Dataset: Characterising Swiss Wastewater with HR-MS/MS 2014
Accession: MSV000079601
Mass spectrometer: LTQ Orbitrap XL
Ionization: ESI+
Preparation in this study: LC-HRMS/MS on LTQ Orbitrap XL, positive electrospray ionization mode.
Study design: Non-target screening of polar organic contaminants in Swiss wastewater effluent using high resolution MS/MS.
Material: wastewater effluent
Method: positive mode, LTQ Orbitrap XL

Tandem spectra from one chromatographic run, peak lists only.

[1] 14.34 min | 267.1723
154.8054: 531 | 210.8487: 999 | 249.0317: 55

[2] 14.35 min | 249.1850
117.9995: 68 | 133.0035: 65 | 159.9477: 64 | 160.9539: 562 |
174.9813: 93 | 175.9462: 392 | 187.0959: 43 | 189.0098: 157 |
193.0874: 93 | 203.0311: 100 | 205.0753: 55 | 207.0733: 52 |
213.1581: 57 | 231.0186: 999

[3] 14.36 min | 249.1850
117.0690: 27 | 118.0774: 120 | 119.0855: 30 | 133.0645: 167 |
133.1005: 43 | 147.1176: 42 | 150.0670: 71 | 161.0958: 999 |
189.1633: 32 | 231.1749: 41

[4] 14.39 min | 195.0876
88.9012: 120 | 95.0029: 68 | 96.8767: 104 | 123.1482: 60 |
127.0483: 57 | 133.0441: 117 | 134.8648: 103 | 137.9292: 999 |
139.0611: 115 | 149.0300: 134 | 152.9139: 98 | 163.0662: 240 |
167.1730: 59 | 177.0114: 857

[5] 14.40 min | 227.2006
90.9288: 95 | 108.9383: 43 | 121.0021: 96 | 134.9648: 94 |
143.0353: 76 | 156.9685: 119 | 166.9488: 68 | 168.9819: 116 |
170.9342: 337 | 184.9682: 126 | 191.0039: 327 | 195.0836: 326 |
198.9431: 105 | 209.1035: 999

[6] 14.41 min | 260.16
119.0009: 221 | 158.9305: 134 | 173.9896: 137 | 176.0341: 180 |
189.8820: 133 | 199.0489: 95 | 204.1119: 755 | 218.0590: 310 |
228.1334: 130 | 230.0997: 237 | 231.9908: 216 | 242.0736: 999 |
242.9243: 421 | 244.9217: 272

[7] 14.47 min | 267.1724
154.8730: 366 | 155.8300: 224 | 210.9029: 471 | 211.9534: 999 |
225.9652: 53 | 240.0988: 23 | 250.0435: 52 | 251.0149: 45

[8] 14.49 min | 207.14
71.8906: 95 | 72.9262: 260 | 88.8814: 298 | 108.8758: 139 |
118.9902: 100 | 132.8920: 731 | 136.9217: 469 | 144.9175: 276 |
146.9647: 174 | 150.9448: 875 | 165.1258: 152 | 174.8870: 803 |
179.1357: 95 | 189.0117: 999

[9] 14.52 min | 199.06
71.9704: 241 | 80.9220: 63 | 96.9924: 84 | 124.9951: 307 |
125.9432: 999 | 134.8330: 104 | 138.9691: 62 | 142.9458: 115 |
154.8360: 64 | 157.0228: 296 | 163.1456: 72 | 166.8345: 245 |
171.0157: 207 | 181.1189: 412

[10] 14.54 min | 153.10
83.9582: 184 | 95.0127: 116 | 107.0370: 31 | 111.0413: 147 |
120.9289: 999 | 125.0528: 172 | 135.0339: 243 | 138.8865: 36

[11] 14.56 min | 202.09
96.0363: 25 | 124.1255: 118 | 137.9425: 21 | 142.1393: 45 |
144.8697: 24 | 145.9532: 999 | 156.8567: 26 | 157.9228: 29 |
160.0668: 113 | 170.0087: 180 | 172.2098: 23 | 174.0169: 172 |
184.0456: 174 | 185.0020: 247

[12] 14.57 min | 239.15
77.8747: 107 | 90.9895: 174 | 133.1326: 160 | 165.0446: 128 |
171.0771: 180 | 179.0916: 131 | 181.9441: 999 | 182.9693: 139 |
193.0556: 221 | 195.0887: 417 | 197.0258: 281 | 207.0011: 323 |
211.0413: 125 | 221.0209: 919

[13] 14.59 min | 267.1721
154.8452: 389 | 210.8965: 999

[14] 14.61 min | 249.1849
117.9188: 111 | 133.0058: 66 | 160.0488: 132 | 160.9181: 33 |
172.9892: 23 | 175.0861: 56 | 175.9723: 126 | 189.0943: 101 |
191.0387: 34 | 193.0399: 46 | 203.0678: 38 | 207.1099: 36 |
213.0523: 30 | 231.0569: 999

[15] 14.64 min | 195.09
89.0203: 164 | 97.1319: 80 | 121.0063: 74 | 133.0218: 75 |
134.9944: 119 | 137.0377: 78 | 137.9664: 882 | 148.8828: 249 |
153.0507: 158 | 159.0429: 47 | 162.9350: 384 | 166.9154: 124 |
176.9378: 999 | 179.9823: 48

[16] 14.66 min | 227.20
90.9550: 102 | 135.1096: 88 | 138.9542: 65 | 157.1496: 131 |
158.8011: 589 | 167.0583: 77 | 170.9964: 173 | 180.9051: 65 |
182.9977: 120 | 184.0555: 115 | 185.2095: 100 | 195.0378: 235 |
199.0075: 158 | 209.0526: 999

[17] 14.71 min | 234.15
96.1118: 37 | 146.1293: 76 | 148.0669: 155 | 159.9883: 104 |
174.0280: 69 | 175.0535: 110 | 176.0921: 94 | 177.9130: 49 |
188.0252: 139 | 191.9148: 372 | 202.0142: 40 | 206.0297: 95 |
216.0078: 277 | 216.9638: 999

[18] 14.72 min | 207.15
71.9435: 246 | 88.9584: 301 | 118.9806: 106 | 129.0079: 177 |
132.9285: 545 | 137.0424: 277 | 144.9622: 284 | 147.0615: 179 |
150.8864: 999 | 160.9468: 138 | 165.0373: 203 | 174.9550: 396 |
178.9828: 132 | 188.9622: 899

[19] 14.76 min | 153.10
91.0007: 457 | 93.0000: 108 | 134.9892: 716 | 135.9531: 999

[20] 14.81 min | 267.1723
154.8646: 300 | 181.9581: 31 | 193.0003: 21 | 208.8974: 42 |
210.9074: 999 | 221.0134: 50 | 222.8965: 21 | 225.0641: 21 |
230.9955: 38 | 234.9403: 46 | 249.0061: 197

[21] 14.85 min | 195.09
88.9797: 126 | 109.0948: 46 | 120.9462: 61 | 131.0322: 41 |
132.9690: 78 | 134.8991: 93 | 136.0883: 50 | 136.9383: 68 |
137.8470: 693 | 149.0301: 191 | 162.1893: 67 | 162.9023: 541 |
166.9771: 137 | 177.1035: 999

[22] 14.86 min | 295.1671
143.1819: 36 | 202.7763: 38 | 212.9589: 116 | 237.1403: 109 |
242.9137: 66 | 247.2784: 31 | 251.1783: 213 | 253.0893: 76 |
261.0842: 60 | 265.0765: 217 | 269.1163: 53 | 279.0136: 999 |
280.0448: 116 | 281.1405: 42

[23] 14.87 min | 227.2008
126.9487: 84 | 135.0183: 69 | 156.9382: 129 | 158.9557: 235 |
171.0980: 74 | 177.1312: 72 | 180.9039: 92 | 184.0065: 204 |
185.0735: 246 | 191.1014: 102 | 194.8328: 205 | 198.9713: 111 |
209.1507: 999 | 212.0985: 197

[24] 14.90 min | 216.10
103.8804: 58 | 110.0221: 127 | 132.9889: 176 | 155.8691: 71 |
156.8794: 55 | 159.0721: 114 | 160.1390: 57 | 170.9201: 193 |
172.9396: 356 | 173.8908: 999 | 184.0416: 142 | 187.9855: 56 |
197.9343: 468 | 198.9628: 320

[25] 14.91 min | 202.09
101.9206: 35 | 118.9438: 24 | 123.9126: 82 | 127.9461: 26 |
132.0373: 86 | 141.9313: 121 | 145.8623: 999 | 155.8346: 98 |
160.1593: 57 | 169.9333: 173 | 174.0220: 177 | 184.2081: 67 |
185.1342: 106 | 186.8827: 21

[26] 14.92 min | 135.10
88.9607: 49 | 90.0588: 52 | 101.9916: 107 | 102.9561: 999 |
116.9710: 289

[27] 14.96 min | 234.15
113.0555: 130 | 146.1274: 222 | 147.8814: 228 | 159.9749: 137 |
173.8723: 121 | 175.0634: 154 | 176.0190: 90 | 178.0851: 81 |
188.0555: 156 | 190.9540: 64 | 192.0534: 403 | 205.9631: 185 |
216.0256: 338 | 216.9820: 999

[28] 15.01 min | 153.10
83.9918: 183 | 107.0833: 62 | 110.9295: 999 | 122.9192: 300 |
125.0863: 334 | 135.0974: 647 | 135.9262: 300 | 138.9487: 185

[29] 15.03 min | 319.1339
176.9676: 226 | 204.1286: 188 | 204.9329: 258 | 245.0989: 205 |
256.9570: 410 | 260.0370: 266 | 262.0716: 141 | 274.1601: 237 |
278.1836: 281 | 284.2474: 427 | 288.1189: 256 | 292.2795: 331 |
302.0728: 979 | 302.8857: 999

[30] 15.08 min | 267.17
98.9061: 110 | 154.8905: 192 | 184.9632: 99 | 193.0875: 61 |
197.0050: 69 | 206.9535: 90 | 209.0127: 57 | 210.9378: 479 |
221.0949: 125 | 225.1461: 66 | 231.0028: 68 | 236.9439: 46 |
249.1480: 999 | 250.1380: 79

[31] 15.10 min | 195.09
89.0582: 91 | 96.9725: 86 | 132.8702: 242 | 135.0665: 89 |
138.0130: 999 | 138.9886: 90 | 149.0517: 328 | 151.1003: 75 |
153.1351: 136 | 158.9584: 110 | 162.8581: 681 | 167.0660: 90 |
176.9405: 783 | 177.9410: 57

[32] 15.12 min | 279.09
148.8787: 647 | 200.9559: 424 | 204.7909: 999 | 222.9439: 67 |
243.0188: 26 | 246.8855: 403 | 261.0804: 135

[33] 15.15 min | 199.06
72.0279: 130 | 96.8738: 52 | 110.9675: 48 | 112.9894: 85 |
124.9918: 232 | 125.9436: 999 | 135.0255: 131 | 142.0000: 61 |
142.8272: 58 | 154.9323: 86 | 156.9594: 104 | 166.9743: 204 |
170.9681: 129 | 180.9732: 266

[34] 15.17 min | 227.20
70.9149: 29 | 125.0326: 21 | 137.1270: 26 | 145.0858: 36 |
155.1377: 20 | 156.9442: 999 | 170.9649: 280 | 180.9691: 23 |
182.9371: 29 | 184.0508: 186 | 185.0282: 185 | 194.9941: 131 |
198.9482: 83 | 208.8991: 616

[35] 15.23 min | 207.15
71.8993: 127 | 88.8972: 444 | 106.9165: 74 | 119.0260: 82 |
128.9778: 76 | 132.9155: 582 | 137.0160: 131 | 145.0361: 310 |
147.0681: 166 | 149.1110: 120 | 150.9955: 999 | 160.9719: 110 |
165.0313: 220 | 188.9532: 843

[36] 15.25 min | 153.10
84.0818: 143 | 106.8892: 38 | 108.9741: 51 | 110.9675: 39 |
120.9648: 999 | 123.9736: 30 | 124.8645: 98 | 135.0020: 242 |
135.9730: 30

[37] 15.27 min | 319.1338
180.9160: 254 | 205.1708: 284 | 211.8885: 469 | 223.0289: 533 |
233.0952: 557 | 257.0791: 227 | 261.2497: 222 | 261.9357: 378 |
275.3311: 376 | 277.2113: 271 | 292.0980: 507 | 302.0938: 999 |
303.9803: 356 | 305.0133: 340

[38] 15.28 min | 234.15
114.0951: 58 | 119.0188: 40 | 146.0311: 71 | 147.9766: 176 |
159.9979: 43 | 173.9685: 36 | 174.8889: 101 | 175.9433: 114 |
178.0367: 53 | 188.0638: 48 | 192.0350: 230 | 206.0367: 184 |
216.0589: 189 | 216.9499: 999

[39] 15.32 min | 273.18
102.9470: 26 | 120.9929: 36 | 146.8347: 27 | 199.1576: 29 |
215.1830: 25 | 227.0444: 966 | 231.0558: 58 | 244.8596: 233 |
255.0317: 999

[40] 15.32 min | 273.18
116.9266: 53 | 157.1005: 222 | 166.0791: 46 | 171.8798: 56 |
217.7956: 47 | 227.1789: 999 | 255.1731: 120

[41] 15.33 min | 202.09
71.9845: 33 | 103.8675: 43 | 109.1156: 31 | 114.1297: 30 |
124.0268: 109 | 132.0039: 67 | 142.0219: 115 | 145.8331: 999 |
146.8420: 36 | 159.0423: 32 | 169.9617: 199 | 173.9561: 151 |
183.9794: 210 | 184.8512: 267

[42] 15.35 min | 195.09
88.9106: 113 | 96.9872: 53 | 107.0050: 105 | 121.0289: 80 |
132.9918: 182 | 134.9941: 163 | 137.9461: 812 | 149.0048: 284 |
151.0881: 85 | 153.0975: 131 | 158.9382: 45 | 162.9173: 999 |
177.0356: 598 | 178.1111: 65

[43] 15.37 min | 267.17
98.8511: 163 | 135.1206: 53 | 154.8910: 111 | 193.0505: 112 |
207.1750: 151 | 211.0344: 395 | 213.0258: 83 | 223.0058: 150 |
224.8080: 132 | 231.2508: 158 | 235.0036: 135 | 236.9359: 137 |
239.1895: 99 | 249.1194: 999

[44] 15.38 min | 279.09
148.8374: 732 | 166.9828: 21 | 195.2191: 22 | 200.9396: 794 |
204.2104: 38 | 204.8091: 999 | 219.0096: 45 | 223.1859: 91 |
233.2019: 32 | 235.0288: 28 | 236.9938: 40 | 246.9256: 436 |
261.0781: 137 | 261.9191: 37

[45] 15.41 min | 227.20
106.9533: 57 | 155.0268: 105 | 156.9213: 249 | 158.7994: 735 |
171.0460: 230 | 177.0810: 59 | 181.0663: 52 | 184.2343: 101 |
185.0626: 315 | 194.8239: 340 | 196.1087: 96 | 198.9329: 62 |
209.0757: 999 | 209.9852: 71

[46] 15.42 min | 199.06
68.9918: 144 | 71.9649: 50 | 97.0071: 35 | 110.9119: 999 |
124.9580: 142 | 125.9055: 447 | 135.0300: 32 | 140.9800: 20 |
142.9292: 50 | 154.9539: 30 | 156.9259: 24 | 166.9985: 58 |
170.9605: 44 | 180.9561: 148

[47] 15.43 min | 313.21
148.9734: 157 | 169.1469: 141 | 201.0089: 85 | 204.8468: 336 |
224.9557: 137 | 239.0565: 91 | 253.1161: 122 | 257.1577: 93 |
267.0128: 391 | 268.9163: 154 | 277.0995: 92 | 281.1432: 242 |
294.9830: 999 | 296.0770: 162

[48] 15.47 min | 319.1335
216.0831: 150 | 238.1942: 188 | 248.2914: 134 | 261.8954: 185 |
269.9542: 168 | 274.0496: 644 | 276.0999: 123 | 284.2430: 176 |
285.1678: 233 | 288.1270: 394 | 302.2992: 999 | 303.1930: 503 |
305.1151: 121 | 315.9938: 127

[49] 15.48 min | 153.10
84.0305: 28 | 95.0972: 74 | 111.0627: 102 | 120.8856: 999 |
124.8439: 48 | 134.9831: 126 | 138.9419: 142

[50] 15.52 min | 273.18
102.8805: 43 | 147.0854: 44 | 158.9337: 32 | 174.9232: 28 |
185.0410: 64 | 199.0301: 184 | 204.8012: 43 | 213.0921: 28 |
217.0577: 101 | 227.1689: 468 | 241.0483: 340 | 245.1719: 45 |
255.0742: 999 | 257.2392: 40

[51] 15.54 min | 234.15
99.0083: 45 | 119.9998: 60 | 147.9682: 216 | 159.9918: 125 |
175.0684: 85 | 176.0033: 84 | 177.8954: 45 | 188.0332: 153 |
191.0004: 71 | 191.9987: 96 | 201.7933: 51 | 205.8789: 121 |
215.9713: 153 | 216.9834: 999

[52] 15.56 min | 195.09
88.9335: 170 | 96.9344: 105 | 121.0594: 104 | 132.9414: 295 |
134.9999: 190 | 136.9980: 96 | 137.9203: 844 | 148.9381: 340 |
150.8619: 87 | 153.0395: 73 | 164.9118: 55 | 167.0318: 149 |
176.8736: 999 | 179.9406: 88

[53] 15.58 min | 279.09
148.8946: 579 | 200.9030: 500 | 204.0608: 40 | 204.7901: 999 |
222.8988: 57 | 233.1086: 33 | 246.9794: 373 | 261.1043: 99

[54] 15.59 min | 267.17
98.9104: 92 | 155.0595: 163 | 181.9632: 120 | 182.9654: 70 |
189.1219: 149 | 192.9020: 84 | 197.0182: 99 | 206.9132: 97 |
210.9749: 409 | 221.0219: 115 | 225.0397: 187 | 235.0089: 347 |
236.9651: 69 | 249.0193: 999

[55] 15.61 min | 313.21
148.9475: 146 | 204.9897: 258 | 215.2185: 197 | 225.1453: 148 |
239.0028: 195 | 244.9934: 124 | 253.0907: 128 | 263.1843: 228 |
267.1156: 301 | 269.0858: 242 | 277.1671: 194 | 281.0650: 481 |
295.1916: 999 | 296.1289: 90

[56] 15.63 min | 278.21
98.0639: 57 | 179.1141: 48 | 190.9627: 97 | 200.9880: 999 |
209.9507: 677 | 217.0117: 77 | 231.9952: 82 | 236.0349: 212 |
242.2310: 79 | 245.0376: 56 | 246.0878: 185 | 250.2402: 197 |
260.0501: 266 | 260.9729: 500

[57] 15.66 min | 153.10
57.0000: 65 | 83.9821: 796 | 89.0833: 66 | 94.8613: 999 |
97.1359: 277 | 106.9221: 391 | 125.0328: 667 | 126.1125: 206 |
134.8346: 746 | 136.0394: 161 | 138.9441: 212

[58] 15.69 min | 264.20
178.0718: 41 | 190.7886: 94 | 206.9076: 44 | 208.0000: 241 |
217.9163: 48 | 219.0257: 314 | 222.1070: 805 | 228.0865: 98 |
229.2218: 241 | 231.7653: 561 | 236.1002: 115 | 238.7534: 107 |
246.0967: 700 | 247.1165: 999

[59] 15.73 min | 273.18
129.0019: 32 | 162.9664: 48 | 185.0273: 39 | 199.0768: 70 |
199.8591: 37 | 204.9747: 47 | 212.9683: 93 | 217.0345: 85 |
227.0996: 149 | 229.2496: 44 | 237.1238: 52 | 241.0152: 235 |
245.2203: 129 | 255.1176: 999

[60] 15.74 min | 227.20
127.1635: 52 | 135.0478: 80 | 156.9497: 174 | 158.8418: 469 |
167.0927: 74 | 171.0794: 260 | 177.1156: 46 | 181.0816: 161 |
183.9065: 86 | 184.9813: 217 | 191.1345: 205 | 194.9517: 143 |
199.0601: 111 | 209.0265: 999

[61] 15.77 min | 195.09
88.9600: 136 | 96.9229: 51 | 116.9731: 53 | 132.8847: 98 |
135.0968: 54 | 135.9892: 36 | 137.9664: 468 | 148.8094: 185 |
150.8872: 102 | 161.9254: 25 | 162.8785: 999 | 166.9844: 73 |
177.0325: 467 | 180.8129: 26

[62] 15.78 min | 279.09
148.8977: 792 | 200.9088: 751 | 203.9859: 51 | 204.8105: 999 |
219.0118: 24 | 222.8930: 76 | 232.9724: 34 | 246.9475: 371 |
251.1590: 37 | 261.1189: 139 | 262.0343: 23

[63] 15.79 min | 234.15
93.0058: 20 | 112.9506: 48 | 118.9548: 27 | 146.0550: 22 |
147.9275: 77 | 149.0814: 21 | 159.9353: 51 | 175.0697: 44 |
187.9164: 65 | 191.0506: 31 | 192.1320: 49 | 205.9734: 118 |
216.0261: 120 | 216.9443: 999

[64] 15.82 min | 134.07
89.0345: 111 | 101.8771: 999 | 105.9573: 49 | 115.9495: 136

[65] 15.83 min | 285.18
124.9098: 233 | 160.9476: 311 | 169.0065: 60 | 186.8783: 293 |
211.0012: 116 | 222.8471: 999 | 226.9123: 79 | 229.1004: 125 |
239.0349: 168 | 240.9257: 124 | 248.9853: 99 | 253.0663: 244 |
257.1949: 115 | 266.9897: 475

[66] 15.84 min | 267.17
133.1245: 100 | 154.8792: 223 | 181.0636: 96 | 189.0679: 124 |
193.0383: 104 | 196.9362: 108 | 209.2006: 97 | 210.9603: 550 |
221.0552: 172 | 225.0281: 404 | 231.1982: 169 | 234.9791: 232 |
249.2073: 999 | 251.0447: 108

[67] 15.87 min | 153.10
82.8659: 21 | 84.0943: 112 | 95.0213: 45 | 107.0009: 131 |
120.8700: 999 | 125.0425: 74 | 135.0249: 117

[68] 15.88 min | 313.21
148.9246: 144 | 163.0992: 79 | 182.9629: 164 | 204.9998: 182 |
207.0311: 88 | 211.0612: 81 | 236.9121: 96 | 267.0254: 185 |
269.0386: 156 | 270.9822: 89 | 280.9379: 281 | 285.2327: 85 |
295.0544: 999 | 296.0388: 222

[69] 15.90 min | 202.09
124.0020: 120 | 140.1153: 23 | 142.0392: 98 | 145.8620: 999 |
148.8618: 38 | 155.9485: 108 | 156.8606: 22 | 160.1222: 115 |
169.8720: 485 | 173.8503: 67 | 184.0690: 171 | 185.0224: 323

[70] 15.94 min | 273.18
90.9179: 46 | 142.9579: 46 | 146.9769: 53 | 172.9259: 42 |
185.2160: 65 | 189.1000: 60 | 198.9985: 71 | 204.9228: 136 |
213.1291: 146 | 217.1003: 63 | 227.0795: 142 | 240.9355: 154 |
244.8985: 177 | 255.1564: 999

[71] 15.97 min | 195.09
88.9416: 152 | 97.0347: 123 | 107.0680: 79 | 118.9329: 79 |
120.9391: 39 | 133.0103: 121 | 134.9064: 109 | 137.8852: 999 |
144.9810: 91 | 149.0167: 284 | 151.1031: 44 | 162.2056: 92 |
167.1182: 82 | 176.9814: 990

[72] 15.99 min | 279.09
148.8520: 614 | 200.8938: 830 | 203.7823: 36 | 204.8153: 999 |
222.9075: 95 | 237.1522: 25 | 246.9401: 329 | 261.0580: 107

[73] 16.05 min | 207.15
71.9260: 130 | 88.9132: 377 | 123.0854: 76 | 132.9483: 586 |
137.0777: 56 | 145.0242: 381 | 146.9574: 66 | 148.9643: 75 |
150.9432: 999 | 160.9483: 64 | 165.0245: 136 | 174.8787: 271 |
179.0798: 199 | 189.0098: 440

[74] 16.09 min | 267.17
98.8600: 169 | 154.8530: 235 | 160.8925: 54 | 175.0796: 75 |
189.1209: 62 | 209.0722: 53 | 210.8835: 313 | 220.9215: 224 |
231.1192: 153 | 235.0409: 185 | 249.0083: 999 | 250.0146: 181 |
250.9627: 95 | 252.0018: 50

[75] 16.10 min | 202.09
100.9130: 58 | 109.9624: 30 | 124.0118: 291 | 132.1223: 75 |
133.9038: 33 | 141.9828: 70 | 145.9326: 999 | 157.8506: 35 |
160.0295: 143 | 166.9307: 74 | 169.8679: 420 | 173.8709: 40 |
184.0779: 157 | 185.0111: 487

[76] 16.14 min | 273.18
143.1162: 43 | 163.1262: 131 | 199.0986: 130 | 200.2169: 92 |
201.1620: 58 | 204.8779: 233 | 212.8737: 43 | 215.0432: 55 |
227.0958: 82 | 241.1155: 227 | 245.0623: 85 | 253.9014: 55 |
255.1570: 999 | 258.0000: 52

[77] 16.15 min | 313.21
182.9913: 186 | 185.1740: 159 | 204.7817: 525 | 225.2463: 138 |
238.9440: 465 | 252.7305: 176 | 253.2697: 353 | 255.2207: 247 |
266.9745: 513 | 271.0244: 221 | 277.0276: 145 | 281.1746: 863 |
284.3140: 147 | 295.0985: 999

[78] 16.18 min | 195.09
88.9190: 114 | 109.9622: 43 | 130.8227: 156 | 133.1370: 170 |
135.0326: 58 | 135.8448: 25 | 137.8743: 999 | 139.0901: 33 |
148.9297: 160 | 150.9978: 38 | 152.9027: 91 | 166.9364: 146 |
177.0497: 622 | 178.0972: 42

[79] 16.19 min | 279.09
148.8270: 999 | 166.9031: 44 | 173.0725: 50 | 200.9752: 943 |
211.0633: 26 | 219.0793: 30 | 220.9254: 24 | 222.9283: 116 |
232.8664: 33 | 243.1176: 55 | 246.9656: 465 | 250.9985: 21 |
261.0552: 156

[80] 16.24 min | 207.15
71.9394: 150 | 88.9044: 272 | 132.8846: 590 | 136.9782: 87 |
139.1664: 53 | 144.8717: 302 | 147.0086: 95 | 148.9972: 60 |
150.9586: 999 | 161.0535: 66 | 165.0166: 145 | 174.8155: 274 |
188.9491: 463 | 191.9894: 77

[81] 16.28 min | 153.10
83.9633: 102 | 93.0327: 37 | 95.0314: 36 | 108.8971: 142 |
120.8411: 999 | 135.0772: 327

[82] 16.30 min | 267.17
122.9088: 71 | 154.9330: 285 | 188.9989: 150 | 192.9590: 102 |
205.1112: 72 | 208.8811: 136 | 210.9644: 611 | 220.9983: 163 |
225.0634: 85 | 231.2231: 196 | 235.0697: 286 | 248.9915: 999 |
250.0692: 395 | 251.0260: 77

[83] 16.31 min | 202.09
95.9121: 31 | 124.1174: 50 | 131.9145: 46 | 142.0314: 61 |
145.8824: 999 | 149.1637: 28 | 155.9683: 57 | 158.9922: 37 |
159.9292: 29 | 168.9487: 23 | 169.9404: 343 | 174.0044: 99 |
183.9573: 307 | 184.8991: 372

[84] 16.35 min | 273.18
90.9382: 84 | 147.0128: 44 | 152.9286: 61 | 159.1628: 31 |
163.9335: 37 | 199.0264: 65 | 204.9263: 214 | 215.0116: 96 |
216.9091: 60 | 227.0869: 168 | 240.9271: 290 | 242.9909: 27 |
245.1367: 39 | 255.0499: 999

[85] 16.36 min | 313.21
149.0023: 136 | 172.9974: 113 | 189.0923: 147 | 198.8276: 149 |
204.8543: 392 | 225.0604: 105 | 253.1617: 999 | 254.7158: 138 |
266.7731: 437 | 267.3253: 212 | 271.1700: 112 | 281.0531: 449 |
295.2310: 735 | 296.0002: 187

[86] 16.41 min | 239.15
71.9930: 94 | 77.9234: 140 | 90.9422: 200 | 133.1121: 114 |
165.0461: 100 | 171.0394: 120 | 181.9383: 740 | 183.0591: 187 |
193.0878: 179 | 194.9592: 407 | 196.9726: 213 | 203.1459: 147 |
206.8982: 987 | 221.1075: 999

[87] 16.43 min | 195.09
89.0321: 62 | 97.0085: 80 | 110.0172: 62 | 111.0039: 105 |
121.1043: 91 | 130.8690: 64 | 133.0343: 130 | 135.8963: 57 |
137.8660: 999 | 138.8402: 80 | 149.0347: 221 | 153.0971: 55 |
166.8969: 118 | 177.0224: 549

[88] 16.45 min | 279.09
148.8728: 687 | 172.9828: 29 | 200.8778: 872 | 204.0890: 70 |
204.8475: 999 | 219.0221: 36 | 223.0340: 91 | 233.0440: 35 |
236.9173: 23 | 246.8957: 347 | 261.1547: 97

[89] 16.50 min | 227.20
110.8573: 76 | 144.8730: 51 | 152.9660: 52 | 156.9679: 155 |
158.8989: 512 | 169.9601: 81 | 170.9814: 359 | 180.9645: 143 |
184.9437: 489 | 190.9348: 136 | 194.8622: 428 | 199.0912: 125 |
208.9872: 999 | 209.9318: 94

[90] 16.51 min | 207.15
71.9720: 66 | 88.8896: 343 | 101.0067: 63 | 132.9253: 744 |
137.0050: 76 | 145.0396: 426 | 150.9192: 999 | 161.0273: 93 |
164.9587: 179 | 171.0801: 73 | 175.0050: 337 | 179.1358: 108 |
189.0695: 553 | 191.9286: 100

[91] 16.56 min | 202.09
96.0082: 68 | 124.0717: 76 | 131.9505: 98 | 137.8417: 31 |
141.9829: 41 | 144.0402: 28 | 145.0594: 88 | 145.8589: 999 |
155.8656: 67 | 169.9846: 511 | 174.0808: 87 | 184.0818: 159 |
184.8512: 348
